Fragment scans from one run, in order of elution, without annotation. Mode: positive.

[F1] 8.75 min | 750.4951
87.051, 1; 99.089, 2; 103.046, 3; 117.098, 6; 133.091, 1; 157.111, 3; 161.086, 1; 175.138, 5; 186.130, 3; 215.150, 1; 233.180, 2; 313.202, 2; 317.160, 1; 331.215, 2; 375.202, 2; 389.253, 4; 390.256, 1; 433.241, 2; 447.298, 3; 491.281, 3; 505.335, 4; 506.337, 1; 549.326, 2; 563.376, 2; 607.369, 3; 621.420, 1; 665.411, 3; 688.451, 1; 721.996, 1; 723.454, 3; 747.484, 8; 747.821, 10; 748.157, 8; 748.489, 3; 748.827, 2; 750.495, 100

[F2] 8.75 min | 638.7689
87.052, 17; 89.067, 38; 99.086, 22; 115.082, 35; 117.096, 100; 133.092, 52; 144.082, 17; 157.126, 20; 175.139, 61; 177.119, 18; 233.178, 26; 313.204, 25; 331.211, 28; 375.234, 19; 389.252, 45; 390.252, 29; 429.288, 19; 447.291, 52; 448.299, 19; 449.272, 19; 481.263, 23; 505.333, 35; 539.302, 21; 551.336, 17; 563.377, 39; 597.342, 18; 621.420, 42; 635.409, 30; 635.748, 21; 636.158, 19

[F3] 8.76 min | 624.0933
87.051, 27; 89.066, 43; 115.081, 29; 117.098, 82; 131.074, 20; 133.092, 55; 157.129, 52; 175.137, 55; 177.116, 23; 233.178, 28; 313.201, 23; 331.215, 30; 389.251, 53; 419.267, 24; 447.293, 36; 449.263, 22; 451.215, 20; 477.305, 25; 505.336, 32; 521.335, 22; 553.328, 18; 563.375, 29; 593.384, 20; 611.363, 31; 620.395, 19; 620.732, 40; 621.075, 44; 621.413, 59; 622.027, 100

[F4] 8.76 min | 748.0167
87.053, 12; 99.088, 38; 103.044, 14; 108.092, 24; 115.081, 35; 117.097, 76; 157.108, 17; 157.129, 34; 161.087, 16; 175.138, 60; 186.131, 25; 233.178, 33; 313.202, 23; 371.246, 15; 375.200, 30; 389.253, 26; 433.243, 24; 447.298, 42; 491.289, 26; 505.333, 24; 549.329, 23; 563.380, 17; 607.367, 28; 608.369, 16; 665.406, 27; 688.121, 17; 721.483, 12; 723.452, 26; 724.456, 13; 744.503, 53; 744.846, 85; 745.002, 15; 745.180, 100; 745.517, 97; 745.856, 43; 746.180, 23

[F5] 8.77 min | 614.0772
87.049, 5; 99.087, 7; 117.097, 12; 133.093, 5; 175.137, 7; 233.176, 3; 313.206, 5; 331.214, 5; 389.255, 7; 407.193, 4; 447.249, 4; 447.294, 10; 476.279, 3; 503.322, 3; 505.336, 6; 610.735, 82; 611.067, 100; 611.404, 62; 611.737, 24; 612.075, 9; 612.180, 3; 612.407, 5

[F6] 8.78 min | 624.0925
87.052, 17; 89.068, 30; 99.088, 22; 115.083, 27; 117.098, 100; 133.092, 41; 144.084, 27; 175.138, 60; 177.118, 27; 233.181, 31; 313.203, 30; 331.210, 23; 389.253, 64; 437.241, 34; 447.295, 87; 448.295, 18; 462.283, 20; 491.320, 21; 495.278, 17; 505.335, 38; 506.340, 17; 549.358, 21; 553.319, 20; 563.377, 43; 611.356, 18; 621.070, 28; 621.418, 47; 622.029, 76; 622.422, 23

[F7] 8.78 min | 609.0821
99.088, 34; 115.080, 26; 117.097, 78; 133.092, 73; 144.082, 32; 157.126, 24; 175.139, 85; 177.117, 27; 233.181, 26; 313.201, 24; 331.207, 36; 371.238, 31; 389.250, 96; 391.233, 27; 393.212, 38; 407.189, 34; 421.244, 28; 447.292, 52; 451.253, 27; 463.291, 28; 505.311, 36; 505.335, 45; 509.290, 27; 563.380, 31; 606.060, 88; 606.398, 100; 606.730, 43; 607.062, 34; 607.403, 28

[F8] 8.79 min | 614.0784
99.088, 4; 115.082, 4; 117.098, 7; 133.092, 4; 175.137, 7; 313.205, 4; 331.213, 3; 389.254, 7; 437.238, 3; 447.296, 8; 505.334, 5; 563.375, 4; 610.733, 73; 611.070, 100; 611.405, 59; 611.738, 21; 612.075, 10; 612.407, 4

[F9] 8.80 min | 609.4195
89.067, 34; 99.088, 39; 115.082, 40; 117.097, 85; 131.077, 25; 133.091, 58; 157.129, 28; 175.138, 66; 177.117, 28; 233.180, 39; 313.202, 46; 331.214, 33; 371.245, 36; 389.256, 74; 390.257, 35; 393.211, 61; 411.257, 28; 445.281, 25; 447.298, 100; 448.297, 26; 469.294, 31; 505.338, 58; 509.295, 28; 563.380, 61; 567.334, 32; 606.056, 23; 606.398, 72; 606.731, 33

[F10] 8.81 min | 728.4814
87.052, 1; 89.067, 1; 99.087, 2; 115.084, 1; 117.061, 2; 117.097, 6; 133.091, 1; 157.109, 3; 157.129, 2; 175.139, 4; 186.129, 3; 215.150, 1; 233.178, 2; 255.158, 1; 313.198, 2; 331.212, 1; 371.247, 1; 389.218, 2; 389.253, 3; 390.255, 1; 447.267, 3; 505.303, 3; 505.335, 3; 506.341, 1; 563.343, 3; 563.380, 2; 621.391, 2; 622.385, 1; 679.426, 1; 680.422, 1; 699.482, 2; 699.982, 1; 703.459, 2; 703.800, 2; 704.130, 2; 728.482, 100

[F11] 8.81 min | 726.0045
87.053, 24; 99.088, 40; 108.093, 21; 115.082, 27; 117.060, 38; 117.097, 100; 133.092, 14; 157.109, 30; 157.128, 42; 175.102, 24; 175.139, 88; 186.128, 33; 215.148, 15; 233.180, 38; 313.202, 22; 331.215, 22; 371.245, 17; 389.217, 30; 389.254, 37; 390.265, 14; 447.258, 38; 447.294, 40; 487.332, 16; 505.299, 34; 505.333, 29; 563.342, 30; 564.363, 16; 621.389, 34; 679.422, 35; 699.475, 24; 699.983, 19; 703.797, 23; 722.488, 28; 722.804, 22; 722.987, 15; 723.463, 20

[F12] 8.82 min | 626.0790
89.067, 7; 117.097, 14; 133.094, 6; 166.095, 7; 175.137, 11; 233.180, 7; 313.200, 9; 331.215, 8; 371.242, 6; 389.254, 15; 404.242, 7; 433.263, 9; 437.239, 6; 447.296, 23; 462.283, 9; 491.313, 7; 495.279, 5; 505.336, 17; 520.327, 6; 520.827, 6; 549.337, 5; 553.326, 8; 563.381, 14; 607.382, 5; 611.363, 13; 621.417, 9; 622.425, 5; 623.046, 5; 623.400, 7; 623.700, 9; 624.040, 13; 624.388, 6; 626.080, 100

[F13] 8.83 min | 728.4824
87.051, 2; 99.087, 2; 115.082, 2; 117.060, 2; 117.097, 5; 157.111, 1; 157.128, 2; 175.139, 5; 186.112, 1; 186.131, 2; 215.152, 1; 233.179, 3; 306.284, 2; 313.203, 2; 331.178, 1; 331.217, 1; 371.238, 1; 389.219, 2; 389.253, 5; 447.266, 4; 447.288, 4; 448.288, 1; 505.302, 3; 505.338, 2; 563.347, 3; 564.347, 1; 621.383, 2; 622.392, 1; 674.117, 1; 679.427, 3; 699.475, 2; 699.981, 2; 703.455, 1; 703.801, 1; 704.132, 1; 728.483, 100

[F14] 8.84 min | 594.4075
87.051, 23; 89.067, 22; 115.082, 30; 117.096, 100; 133.092, 33; 157.109, 24; 157.129, 35; 175.138, 60; 177.119, 27; 233.178, 23; 313.202, 42; 331.215, 42; 349.182, 33; 371.248, 21; 389.253, 79; 418.251, 23; 447.294, 68; 448.288, 21; 476.302, 23; 477.305, 20; 487.330, 21; 505.337, 56; 506.336, 20; 535.341, 20; 563.375, 48; 581.348, 35; 591.378, 51; 591.728, 27; 592.051, 21; 592.383, 35

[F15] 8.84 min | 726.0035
87.052, 18; 99.087, 20; 115.082, 30; 117.060, 32; 117.098, 100; 133.092, 18; 157.111, 26; 157.128, 34; 175.138, 83; 177.117, 16; 186.130, 25; 215.150, 23; 233.180, 40; 244.163, 15; 313.203, 23; 331.215, 19; 371.248, 16; 389.222, 19; 389.252, 45; 447.259, 44; 447.291, 47; 505.299, 34; 505.337, 50; 563.369, 36; 564.350, 17; 621.388, 35; 674.439, 15; 679.422, 33; 699.475, 39; 699.984, 20; 703.458, 20; 721.997, 27; 722.496, 59; 722.797, 20; 723.001, 31; 723.473, 22

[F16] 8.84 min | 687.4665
87.052, 24; 89.067, 29; 99.088, 22; 115.081, 34; 117.098, 76; 133.093, 100; 144.082, 25; 157.129, 47; 175.139, 64; 177.120, 29; 349.188, 19; 371.240, 19; 389.255, 20; 393.209, 24; 437.237, 19; 447.293, 20; 449.277, 28; 505.332, 32; 579.369, 20; 593.378, 19; 623.395, 24; 625.380, 23; 629.420, 35; 629.759, 47; 630.090, 27; 630.424, 26; 653.411, 25; 667.422, 24; 683.417, 22; 684.110, 33; 684.446, 35; 684.959, 18; 685.462, 23

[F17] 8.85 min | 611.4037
87.051, 5; 89.066, 5; 115.082, 8; 117.098, 15; 133.092, 7; 157.108, 5; 175.138, 12; 177.117, 6; 233.182, 5; 313.202, 6; 331.213, 7; 371.247, 6; 382.227, 6; 389.256, 20; 390.255, 5; 393.213, 11; 411.252, 5; 440.270, 6; 440.772, 6; 447.294, 22; 451.256, 5; 469.289, 7; 505.339, 15; 506.340, 4; 527.335, 6; 563.377, 15; 567.335, 7; 609.036, 6; 609.372, 6; 611.403, 100

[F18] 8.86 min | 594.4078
89.068, 24; 99.088, 23; 115.081, 32; 117.098, 97; 133.091, 28; 144.084, 22; 157.127, 31; 175.137, 36; 233.179, 32; 255.161, 20; 313.201, 35; 331.211, 40; 349.188, 38; 371.244, 37; 389.250, 96; 390.255, 21; 407.231, 35; 418.257, 33; 429.286, 20; 447.295, 100; 465.269, 36; 476.298, 21; 505.334, 83; 506.337, 23; 523.310, 26; 563.375, 64; 564.377, 22; 581.351, 67; 591.382, 45; 591.721, 32; 592.060, 23; 592.381, 29

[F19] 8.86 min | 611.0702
87.053, 4; 117.097, 9; 133.091, 6; 175.138, 7; 177.118, 3; 233.179, 4; 313.203, 6; 331.214, 4; 382.226, 3; 389.254, 13; 390.255, 4; 393.212, 7; 394.214, 4; 411.252, 6; 440.270, 3; 447.295, 19; 451.252, 6; 469.292, 4; 505.336, 9; 506.336, 4; 509.291, 4; 527.335, 5; 556.354, 5; 563.372, 6; 564.377, 3; 567.334, 5; 609.043, 3; 609.366, 5; 611.069, 100

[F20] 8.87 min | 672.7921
99.087, 4; 117.098, 7; 133.093, 7; 144.083, 3; 175.139, 7; 177.117, 3; 233.179, 3; 447.292, 4; 505.337, 3; 614.747, 4; 615.082, 5; 615.414, 4; 669.445, 17; 669.773, 5; 669.952, 12; 670.457, 100; 670.960, 82

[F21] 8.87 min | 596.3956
87.053, 3; 89.068, 4; 99.087, 3; 115.081, 3; 117.097, 10; 133.091, 5; 157.108, 3; 175.138, 7; 177.117, 4; 233.177, 3; 313.203, 5; 331.209, 5; 349.185, 6; 360.213, 3; 371.241, 4; 389.253, 14; 407.228, 6; 418.257, 4; 429.280, 4; 445.285, 3; 447.292, 14; 448.300, 3; 465.268, 3; 476.296, 4; 505.333, 14; 523.313, 4; 563.377, 6; 563.863, 3; 581.353, 8; 593.368, 4; 596.394, 100

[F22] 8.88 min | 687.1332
87.050, 39; 89.067, 43; 99.087, 57; 115.081, 27; 117.097, 100; 133.093, 58; 144.084, 30; 157.110, 27; 157.128, 24; 166.093, 28; 175.137, 61; 177.118, 71; 233.181, 48; 331.206, 23; 389.251, 65; 433.276, 26; 447.298, 45; 449.273, 26; 477.297, 24; 505.331, 36; 563.379, 25; 579.366, 28; 621.419, 32; 629.424, 78; 629.753, 86; 630.092, 31; 679.456, 23; 683.420, 22; 683.766, 31; 684.106, 51; 684.444, 37; 685.211, 21; 685.467, 45

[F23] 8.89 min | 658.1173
87.050, 21; 89.067, 48; 99.086, 32; 115.081, 44; 117.097, 100; 133.091, 55; 157.128, 28; 175.139, 51; 177.118, 25; 233.179, 24; 313.204, 23; 349.187, 19; 389.250, 37; 393.212, 18; 405.249, 20; 447.290, 46; 449.278, 27; 493.299, 23; 505.336, 39; 507.316, 20; 521.333, 23; 563.386, 23; 581.354, 21; 595.366, 20; 600.074, 18; 600.408, 30; 609.378, 20; 621.413, 26; 623.399, 19; 637.416, 21; 639.394, 18; 653.410, 25; 654.757, 36; 655.092, 46; 655.427, 34

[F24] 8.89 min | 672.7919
87.052, 4; 89.067, 6; 99.087, 5; 117.096, 9; 133.092, 10; 157.127, 3; 175.139, 7; 177.118, 6; 233.179, 5; 389.251, 6; 447.298, 5; 505.335, 4; 563.379, 4; 615.418, 5; 637.424, 3; 669.109, 4; 669.443, 15; 669.770, 7; 669.952, 12; 670.088, 4; 670.458, 100; 670.959, 78

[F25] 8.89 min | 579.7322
81.039, 30; 89.069, 24; 99.089, 38; 115.080, 35; 117.097, 57; 175.139, 57; 177.118, 23; 233.178, 34; 299.147, 30; 305.163, 28; 313.202, 64; 331.212, 31; 363.201, 28; 371.241, 24; 389.255, 93; 390.259, 22; 396.244, 27; 421.250, 29; 447.296, 100; 448.294, 23; 454.279, 31; 479.283, 29; 483.308, 33; 505.338, 64; 537.323, 44; 563.379, 46; 576.715, 34; 577.376, 42

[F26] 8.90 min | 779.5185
81.040, 1; 87.051, 1; 99.087, 2; 103.046, 2; 115.082, 3; 117.098, 7; 157.110, 2; 157.127, 3; 159.145, 1; 175.138, 5; 179.103, 1; 186.129, 3; 197.119, 1; 215.150, 1; 233.180, 3; 313.203, 2; 331.215, 2; 371.247, 1; 375.200, 2; 389.256, 4; 390.259, 1; 433.244, 3; 447.292, 4; 491.285, 2; 505.336, 4; 506.342, 1; 549.328, 2; 563.380, 3; 607.370, 3; 621.421, 2; 665.412, 3; 679.459, 2; 723.453, 3; 724.458, 2; 737.498, 1; 779.517, 100

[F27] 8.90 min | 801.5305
87.052, 1; 99.087, 2; 103.046, 2; 115.081, 2; 117.097, 7; 147.072, 2; 157.110, 4; 157.127, 3; 172.096, 2; 175.138, 5; 186.130, 2; 215.150, 1; 233.179, 4; 313.200, 2; 331.215, 2; 361.183, 2; 389.254, 5; 419.231, 2; 447.299, 3; 448.296, 1; 477.270, 3; 505.336, 3; 535.309, 3; 563.382, 2; 593.357, 2; 594.356, 1; 621.413, 2; 651.394, 3; 652.394, 1; 679.454, 1; 709.440, 2; 710.434, 1; 767.475, 3; 768.483, 1; 799.557, 1; 801.529, 100

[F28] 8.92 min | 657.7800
87.052, 42; 89.068, 36; 99.087, 31; 115.081, 40; 117.097, 100; 133.092, 68; 144.084, 37; 157.128, 57; 166.095, 25; 175.138, 64; 177.117, 43; 233.178, 43; 313.199, 27; 331.211, 26; 389.252, 40; 419.263, 26; 433.279, 23; 447.290, 70; 449.276, 24; 484.298, 23; 505.336, 37; 535.345, 33; 563.381, 31; 621.417, 28; 654.410, 32; 654.760, 41; 655.099, 41; 655.386, 22; 655.429, 43

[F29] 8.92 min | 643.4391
87.050, 27; 89.067, 51; 99.088, 52; 115.082, 55; 117.097, 100; 133.092, 60; 157.128, 46; 175.139, 60; 177.118, 46; 233.180, 39; 371.242, 29; 389.254, 35; 391.232, 26; 405.247, 26; 419.262, 29; 447.291, 32; 449.276, 30; 463.286, 25; 493.301, 30; 505.335, 40; 537.330, 25; 551.340, 25; 563.375, 30; 579.378, 25; 609.380, 25; 621.419, 24; 637.420, 29; 640.079, 45; 640.419, 62; 640.759, 33; 641.438, 28

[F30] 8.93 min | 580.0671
117.098, 55; 144.084, 24; 157.126, 19; 175.138, 47; 233.177, 31; 299.144, 100; 305.161, 18; 313.203, 33; 331.212, 38; 363.201, 37; 371.243, 18; 389.250, 79; 396.243, 19; 421.244, 20; 447.296, 88; 448.295, 20; 454.293, 21; 479.282, 30; 483.311, 22; 487.325, 22; 505.336, 57; 537.320, 23; 538.325, 21; 563.383, 36; 570.368, 19; 576.706, 42; 577.368, 18

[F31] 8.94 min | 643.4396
81.039, 17; 87.052, 30; 89.067, 38; 99.088, 28; 115.082, 28; 117.097, 100; 133.092, 42; 157.128, 32; 175.139, 77; 177.118, 26; 233.180, 22; 313.205, 18; 371.244, 16; 375.233, 16; 389.253, 53; 393.213, 20; 419.261, 16; 433.272, 17; 435.257, 16; 437.235, 18; 447.291, 50; 491.311, 21; 505.333, 38; 521.329, 18; 549.354, 16; 563.375, 32; 609.380, 17; 621.417, 19; 640.085, 24; 640.419, 39; 640.750, 20; 641.432, 19

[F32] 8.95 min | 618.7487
89.067, 5; 99.088, 7; 103.045, 5; 115.082, 7; 117.098, 20; 131.077, 4; 133.093, 5; 157.128, 6; 175.139, 20; 186.133, 4; 233.180, 7; 313.203, 6; 331.216, 6; 363.166, 4; 371.243, 8; 389.252, 12; 421.201, 5; 429.281, 4; 447.295, 16; 505.337, 15; 512.304, 5; 537.287, 7; 541.323, 6; 545.363, 4; 563.383, 9; 600.737, 5; 615.407, 70; 615.742, 100; 616.073, 58; 616.409, 26; 616.744, 13

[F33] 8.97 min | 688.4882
81.039, 13; 87.052, 22; 99.087, 26; 108.093, 23; 115.081, 31; 117.097, 100; 133.093, 29; 157.110, 22; 157.128, 31; 175.138, 86; 177.117, 18; 186.128, 16; 233.180, 35; 313.205, 31; 331.212, 27; 371.246, 16; 389.254, 98; 390.261, 17; 429.285, 16; 445.278, 16; 447.297, 84; 448.298, 22; 505.335, 87; 506.342, 21; 563.379, 41; 564.375, 19; 621.422, 46; 622.424, 15; 630.080, 12; 630.754, 15; 679.460, 50; 680.463, 23; 684.962, 17; 685.217, 14; 685.403, 15; 685.465, 18

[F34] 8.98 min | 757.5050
87.052, 2; 99.087, 2; 115.083, 2; 117.062, 3; 117.097, 6; 157.109, 4; 157.127, 3; 175.103, 1; 175.138, 8; 186.112, 2; 186.131, 4; 215.149, 2; 233.178, 4; 244.167, 1; 291.221, 2; 313.204, 2; 331.213, 3; 389.220, 3; 389.251, 5; 447.259, 4; 447.294, 7; 448.263, 1; 448.294, 2; 505.301, 4; 505.337, 4; 506.340, 1; 563.346, 3; 563.376, 4; 621.397, 3; 622.421, 2; 679.430, 3; 728.507, 2; 729.004, 1; 737.479, 4; 738.146, 1; 757.502, 100

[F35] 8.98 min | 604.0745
81.038, 6; 87.050, 6; 99.087, 17; 103.047, 9; 117.097, 25; 133.092, 8; 157.109, 7; 157.128, 12; 175.137, 23; 186.129, 9; 233.180, 10; 313.199, 9; 314.205, 6; 319.136, 6; 331.215, 12; 371.240, 8; 377.181, 12; 389.251, 19; 390.251, 6; 435.221, 9; 447.292, 24; 461.277, 6; 490.303, 7; 493.266, 9; 503.313, 6; 505.334, 20; 563.373, 11; 564.378, 6; 600.731, 76; 601.066, 100; 601.402, 58; 601.733, 29; 602.069, 10

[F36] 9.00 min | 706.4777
87.052, 19; 89.067, 27; 99.087, 25; 115.082, 28; 117.097, 72; 133.092, 58; 144.084, 17; 157.128, 21; 166.095, 14; 175.137, 45; 177.117, 24; 233.178, 20; 349.182, 20; 389.250, 18; 393.211, 17; 421.242, 14; 435.256, 14; 447.288, 25; 505.336, 17; 535.351, 13; 595.372, 14; 609.387, 13; 623.397, 13; 637.413, 15; 639.391, 17; 649.106, 14; 653.414, 13; 670.460, 31; 670.956, 21; 695.450, 13; 697.433, 18; 703.119, 17; 703.456, 40; 703.797, 27; 704.128, 17; 706.467, 100

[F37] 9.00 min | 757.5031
87.051, 1; 99.087, 3; 115.082, 1; 117.061, 2; 117.097, 8; 157.114, 2; 157.128, 4; 175.103, 2; 175.138, 6; 186.129, 4; 215.145, 1; 233.178, 3; 234.182, 1; 291.219, 1; 313.202, 3; 331.212, 2; 371.242, 1; 389.219, 3; 389.253, 6; 429.287, 1; 447.262, 3; 447.296, 6; 448.297, 1; 487.318, 1; 505.332, 6; 506.338, 2; 563.378, 4; 564.351, 1; 621.391, 3; 679.429, 3; 728.504, 2; 728.995, 1; 737.477, 4; 737.822, 2; 738.480, 2; 757.502, 100

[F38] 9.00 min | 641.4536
87.053, 13; 89.068, 11; 99.087, 14; 115.081, 11; 117.097, 37; 133.093, 21; 157.129, 17; 175.138, 30; 177.118, 17; 313.204, 18; 331.212, 10; 389.255, 33; 390.255, 12; 433.268, 16; 437.238, 23; 447.294, 49; 448.296, 11; 462.284, 16; 491.305, 11; 505.338, 34; 520.324, 11; 553.321, 14; 563.379, 26; 611.363, 18; 615.409, 15; 615.740, 21; 621.424, 14; 639.413, 84; 639.660, 13; 639.749, 100; 639.908, 10

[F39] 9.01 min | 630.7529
89.068, 5; 117.097, 18; 133.092, 6; 175.138, 12; 223.069, 14; 233.180, 5; 285.014, 11; 299.066, 12; 313.200, 6; 331.211, 7; 355.073, 18; 356.074, 10; 357.072, 7; 359.033, 5; 371.242, 7; 389.254, 18; 393.212, 11; 411.253, 7; 440.272, 5; 447.295, 17; 448.296, 7; 469.293, 7; 498.312, 5; 505.335, 16; 506.342, 5; 563.378, 9; 567.339, 5; 621.420, 9; 625.379, 9; 628.388, 8; 628.659, 6; 628.716, 9; 628.909, 5; 630.750, 100

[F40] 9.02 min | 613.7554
87.052, 24; 99.087, 28; 115.081, 26; 117.097, 85; 133.092, 48; 144.083, 20; 157.128, 30; 175.138, 45; 177.118, 28; 233.179, 26; 255.161, 24; 313.202, 29; 331.211, 40; 349.186, 28; 355.074, 32; 371.241, 26; 389.252, 87; 407.226, 39; 418.258, 20; 447.293, 72; 448.297, 29; 465.273, 33; 476.297, 20; 505.332, 76; 506.336, 20; 563.376, 55; 564.379, 25; 581.357, 36; 610.730, 41; 611.068, 25; 611.390, 100; 611.890, 47

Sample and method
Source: Mus musculus
Acquired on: impact
Time: day 35 post-infection
Health: Chagas disease (infected)
Latitude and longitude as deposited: 32.84 N, 117.26 W
Infection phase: post
Material: feces
Treatment: Trypanosoma cruzi infection (CL+Luc)
Extract: 50% methanol
Method: LC-MS C18 positive ESI, maXis Impact
MassIVE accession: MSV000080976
